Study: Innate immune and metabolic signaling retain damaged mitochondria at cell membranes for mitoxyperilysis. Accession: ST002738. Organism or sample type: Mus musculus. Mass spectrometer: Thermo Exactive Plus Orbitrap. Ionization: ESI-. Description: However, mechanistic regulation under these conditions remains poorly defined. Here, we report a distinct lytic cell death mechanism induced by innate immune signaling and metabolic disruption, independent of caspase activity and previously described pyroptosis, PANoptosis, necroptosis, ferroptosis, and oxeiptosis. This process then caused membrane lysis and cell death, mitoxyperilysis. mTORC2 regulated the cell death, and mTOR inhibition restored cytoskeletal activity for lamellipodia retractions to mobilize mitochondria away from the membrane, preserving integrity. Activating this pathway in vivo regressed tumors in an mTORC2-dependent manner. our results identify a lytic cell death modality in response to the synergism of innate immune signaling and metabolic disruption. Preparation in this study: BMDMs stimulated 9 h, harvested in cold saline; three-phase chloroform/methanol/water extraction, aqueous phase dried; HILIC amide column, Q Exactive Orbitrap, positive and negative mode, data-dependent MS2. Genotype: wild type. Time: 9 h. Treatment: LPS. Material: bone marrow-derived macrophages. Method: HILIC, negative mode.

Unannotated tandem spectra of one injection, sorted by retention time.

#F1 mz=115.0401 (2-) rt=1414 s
M/Z                   RelativeIntensity [%]
119.0107              2
117.0791              2
115.0402              68
108.2619              2
99.4055               2
97.0295               13
85.8820               2
78.2295               2
73.0404               33
71.0498               100
71.0134               17
59.0133               16

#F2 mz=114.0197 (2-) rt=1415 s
M/Z                   RelativeIntensity [%]
114.0198              27
96.0091               100
86.0245               6
84.0089               5
72.9927               20
72.0087               15
71.9149               3
71.0384               3
58.0293               5
52.0185               5
51.1992               3

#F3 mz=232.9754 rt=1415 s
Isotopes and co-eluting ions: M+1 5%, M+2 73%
M/Z                   RelativeIntensity [%]
188.9857              7
59.0133               100

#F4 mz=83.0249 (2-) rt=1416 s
M/Z                   RelativeIntensity [%]
104.6092              1
83.0249               100
80.2267               1
75.5948               1
74.4544               1
68.0012               6
66.9588               1
65.9980               2
65.0141               12
61.4297               1
58.6995               1
54.9210               1
51.4505               1
51.3858               1

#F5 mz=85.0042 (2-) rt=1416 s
M/Z                   RelativeIntensity [%]
102.1839              1
95.2870               1
89.3888               1
85.0042               100
67.5556               1
59.8683               1
57.9929               8
56.7580               1
56.6919               1
55.9297               1
55.4399               1
50.0870               1

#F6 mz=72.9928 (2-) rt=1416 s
M/Z                   RelativeIntensity [%]
83.9631               2
79.7165               2
76.8326               2
72.9928               100
64.6542               2
64.0044               1

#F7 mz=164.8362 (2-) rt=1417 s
M/Z                   RelativeIntensity [%]
164.8362              100
148.9466              1
121.0659              1
121.0297              1
93.0345               1

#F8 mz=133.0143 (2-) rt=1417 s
M/Z                   RelativeIntensity [%]
133.0144              38
115.0038              100
89.0243               5
72.9928               8
71.0135               39

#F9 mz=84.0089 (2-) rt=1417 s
M/Z                   RelativeIntensity [%]
104.4330              52
97.2568               48
90.8084               56
84.0088               100
70.3923               52
62.9678               45
60.6675               44
57.3310               42
53.8356               43
53.8136               44
52.7695               39
50.6146               48

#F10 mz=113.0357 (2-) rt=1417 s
M/Z                   RelativeIntensity [%]
113.0358              70
96.1242               8
96.0088               8
95.9223               8
86.0246               100
85.0292               9
85.0043               9
75.9326               6
75.3815               6
69.0341               35
66.0623               6
58.0397               6
58.0293               9
57.9928               17

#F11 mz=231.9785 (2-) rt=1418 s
M/Z                   RelativeIntensity [%]
187.9889              8
59.0133               100

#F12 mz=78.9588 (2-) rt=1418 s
M/Z                   RelativeIntensity [%]
78.9588               100
